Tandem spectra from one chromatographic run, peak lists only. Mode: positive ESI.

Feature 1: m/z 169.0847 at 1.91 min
strong (>30%): 84.9404
medium (5-30%): 80.9257 85.9427 110.9575 122.0685 128.9311 128.9966 132.9425

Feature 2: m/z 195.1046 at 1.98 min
strong (>30%): 107.0316 135.0279
medium (5-30%): 82.9149 114.9890 120.9332 121.0308 126.9416 138.9497 153.9605 154.0613 170.9606 178.9119 192.0250
weak (<5%): 170.8989

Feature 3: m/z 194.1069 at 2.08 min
strong (>30%): 107.0323 135.0292
medium (5-30%): 77.0196 84.9411 87.9958 108.0321 108.9123 111.9165 118.9293 121.9751 122.0448 131.9111 132.0559 136.9753 146.9219 153.0072 160.8940 168.9110 182.8936 186.9208

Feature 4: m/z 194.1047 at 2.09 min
strong (>30%): 107.0313 135.0298
medium (5-30%): 84.9426 96.9860 97.9500 107.9133 114.9420 122.0670 123.9426 125.9492 131.8666 132.0082 132.9470 136.9399 147.9814 148.0983 154.9318 174.9704 178.9056 186.9263 194.1010
weak (<5%): 136.8382 180.8997

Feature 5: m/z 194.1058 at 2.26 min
strong (>30%): 107.0314 135.0276
medium (5-30%): 136.0345

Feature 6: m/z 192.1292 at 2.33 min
strong (>30%): 107.0328 135.0281
medium (5-30%): 77.0190 79.0333 80.9258 83.0395 89.0181 90.8854 92.8795 100.9749 105.0538 106.0530 108.0331 118.9267 133.0495 136.0953 139.9890 151.0693 158.9478 175.0577 185.9286
weak (<5%): 99.8513 128.9168

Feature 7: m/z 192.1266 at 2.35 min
strong (>30%): 107.0313 135.0286
medium (5-30%): 86.9384 105.0527 119.0602 132.9695 136.0384 146.9419
weak (<5%): 84.9396 117.0553 133.0474 139.1054 151.9205

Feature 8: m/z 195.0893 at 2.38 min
strong (>30%): 107.0311 135.0291
medium (5-30%): 86.9973 91.8823 98.0429 100.0617 113.9230 134.9611 134.9760 141.1238 147.9453 150.0540 162.0647 170.9200 170.9445 185.9715

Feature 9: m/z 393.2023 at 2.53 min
strong (>30%): 393.2050
medium (5-30%): 84.0233 84.0636 85.0577 99.0747 166.9130 171.0079 174.8863 189.8936 237.9099 250.9416 256.9177 258.9072 258.9380 269.8722 275.0106 299.8046 300.9382 308.0593 317.9956 328.8808 336.1529 338.9261 341.0933 381.0530

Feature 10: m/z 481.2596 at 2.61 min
strong (>30%): 481.2581
medium (5-30%): 84.0474 89.0408 148.0766 173.1141 189.0845 211.1084 215.1275 218.0878 219.9028 248.9126 256.1105 257.1552 264.1301 271.3248 285.0989 286.9409 287.8280 290.8085 299.8409 309.9083 318.8530 323.1810 352.8872 355.9230 368.1854 450.1724 459.2454

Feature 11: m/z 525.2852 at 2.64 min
strong (>30%): 525.2847
medium (5-30%): 80.9284 110.0556 129.0875 140.0520 155.0496 155.1044 157.0953 159.0721 194.9967 199.0059 213.0712 267.9063 268.9904 302.1219 320.8746 331.1680 340.9612 343.9575 364.9288 370.8738 382.1687 386.7696 424.0987 432.8664 466.7906 467.7498 517.5755

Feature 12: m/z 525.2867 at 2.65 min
strong (>30%): 525.2863
medium (5-30%): 86.0877 110.0647 129.0848 130.9836 181.0770 198.1325 209.1315 238.1550 244.9084 250.9771 257.1734 266.1119 266.9600 292.1121 317.0901 330.9416 350.3720 373.2020 379.9403 406.3473 406.8913 414.4560 428.1277 433.7945 437.6989 466.2829 485.7661

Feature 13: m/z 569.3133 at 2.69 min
strong (>30%): 569.3175
medium (5-30%): 86.0731 116.0496 120.0611 127.0710 129.0897 130.0536 146.0820 171.0637 217.0837 224.9336 233.9156 248.1092 251.1140 252.7602 286.1371 311.2065 315.1041 375.4424 380.9698 396.8894 428.2551 430.2229 437.0758 472.1630 500.3966 513.8392 565.2805

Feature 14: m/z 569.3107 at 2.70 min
strong (>30%): 569.3143
medium (5-30%): 84.0619 104.0348 120.9698 129.0926 144.0736 152.0670 189.0728 197.0456 199.1189 220.9253 232.9803 283.1607 293.9826 314.8950 348.8943 386.6820 412.7873 443.1793 508.9166 526.8554 548.2711 550.3262 556.8719 567.2957
weak (<5%): 169.0860 177.0612 253.1117

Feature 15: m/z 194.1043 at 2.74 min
strong (>30%): 107.0323 135.0311
medium (5-30%): 90.8803 108.8961 114.9371 126.0052 132.9464 133.0528 134.0573 134.9083 136.0343 178.9092 178.9938 194.1083
weak (<5%): 137.9921 149.0558 150.0712

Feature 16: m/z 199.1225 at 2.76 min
strong (>30%): 91.0349
medium (5-30%): 84.9421 92.0384 93.0424 106.9760 107.0493 107.9316 122.0885 124.0962 128.9363 131.9626 137.0116 141.0083 146.9525 154.0083 160.9084 166.9957 169.1237 170.9230 175.0205 176.9658 181.0922 192.9835 199.1208
weak (<5%): 155.0689 188.9249

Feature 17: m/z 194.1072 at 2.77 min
strong (>30%): 107.0298 135.0281
medium (5-30%): 90.8839 95.0296 106.0551 147.0086 147.0642 150.0398 154.8805 164.9046 164.9911 170.9517 176.9217
weak (<5%): 77.0176 143.0328

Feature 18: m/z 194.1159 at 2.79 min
strong (>30%): 107.0299 135.0284
medium (5-30%): 79.0338 83.9558 86.9580 108.0374 132.9057 133.0498 136.0328 137.0351 141.9541 147.0635 151.9216 155.0195 157.0107 158.9161 162.0896 170.9469 176.0611 178.9058 186.9226 190.9790

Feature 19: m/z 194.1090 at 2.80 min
strong (>30%): 107.0315 135.0289
medium (5-30%): 81.0503 92.8806 95.0312 96.9836 105.0504 108.0408 124.0911 125.0104 126.9853 131.9019 135.0902 136.0380 153.9400 161.0171 170.9515 181.0397 194.1092
weak (<5%): 109.9858 166.9893

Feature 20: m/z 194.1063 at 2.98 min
strong (>30%): 107.0305 135.0289
medium (5-30%): 98.0419 110.9584 114.8954 114.9423 142.9884 170.9290
weak (<5%): 136.8853 187.9245

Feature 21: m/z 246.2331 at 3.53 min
strong (>30%): 228.2227 246.2349
medium (5-30%): 84.9408 85.0807 88.0599 94.0450 102.0741 106.0723 116.8911 116.9563 142.1027 142.9613 144.9124 165.0868 166.9372 168.9904 184.9937 188.9539 194.9369 212.8520 216.9162 218.9343 219.8497 224.9274 225.7800
weak (<5%): 182.9608

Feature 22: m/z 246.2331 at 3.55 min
strong (>30%): 246.2335
medium (5-30%): 88.0565 102.0739 106.0694 228.2219
weak (<5%): 84.0608 84.9396 85.0804 88.0050 113.9477 118.0489 120.0615 131.9853 140.8979 142.9098 148.0514 154.0562 154.9990 157.0849 166.8940 188.9951 197.0038 200.9335 202.2103 206.9481 210.9123 215.0445 229.2264

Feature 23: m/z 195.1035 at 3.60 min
strong (>30%): 135.0295
medium (5-30%): 77.0191 80.9230 82.9152 83.9096 96.0262 97.9699 107.0306 110.9651 121.0283 124.0617 136.0302 140.9354 153.0262 154.9877 187.0223
weak (<5%): 138.9346

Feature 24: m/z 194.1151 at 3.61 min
strong (>30%): 107.0318 135.0289
medium (5-30%): 78.0235 82.9140 84.0314 85.9289 95.0692 96.0617 97.9758 108.0353 111.0053 124.0713 136.0299 137.0619 140.9830
weak (<5%): 188.9081

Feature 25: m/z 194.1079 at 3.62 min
strong (>30%): 135.0294
medium (5-30%): 80.9730 84.9398 98.9672 102.9256 107.0311 114.0345 133.0804 135.0012 137.0350 152.0761 170.9530 194.1050
weak (<5%): 94.9654 132.9106 133.9467 136.9043 141.9414

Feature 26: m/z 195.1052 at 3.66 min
strong (>30%): 107.0326 135.0293
medium (5-30%): 79.0336 91.0359 108.0333 124.9777 130.9637 136.0293 147.9475 151.0304 151.9854 173.0369 180.9685 195.1034
weak (<5%): 106.0534 138.9348

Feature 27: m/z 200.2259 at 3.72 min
strong (>30%): 84.9408 176.9686 200.2250
medium (5-30%): 85.0843 91.0347 100.9244 111.9209 112.9035 114.9301 116.1256 116.9603 122.9324 123.0658 126.0560 130.9283 134.9164 136.0334 137.8347 140.9399 144.0238 155.0542 156.9535 157.1643 158.9533 164.9352 172.0097 174.9756 179.0918

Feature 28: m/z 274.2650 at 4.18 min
strong (>30%): 274.2652
medium (5-30%): 88.0551 230.2488 256.2513
weak (<5%): 84.9420 102.0741 127.0019 128.9348 140.9048 142.9793 164.9865 173.0328 183.8997 204.9193 212.2213 216.9314 230.1290 230.9421 231.2387 245.9251 272.2231

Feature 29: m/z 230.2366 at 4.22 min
strong (>30%): 230.2379
medium (5-30%): 85.0815 98.9730 102.9511 105.9243 125.9730 132.9149 143.9888 146.9214 162.9900 173.0146 174.0977 176.9326 181.0844 185.9119 212.2300 222.9372
weak (<5%): 226.9426

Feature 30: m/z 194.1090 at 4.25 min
strong (>30%): 107.0318 135.0304
medium (5-30%): 96.9165 97.0479 105.0528 108.0328 136.0314 140.9367 141.0578 152.8782 187.0208 194.1092
weak (<5%): 103.9378

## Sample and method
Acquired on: maXis
Run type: blank
Method: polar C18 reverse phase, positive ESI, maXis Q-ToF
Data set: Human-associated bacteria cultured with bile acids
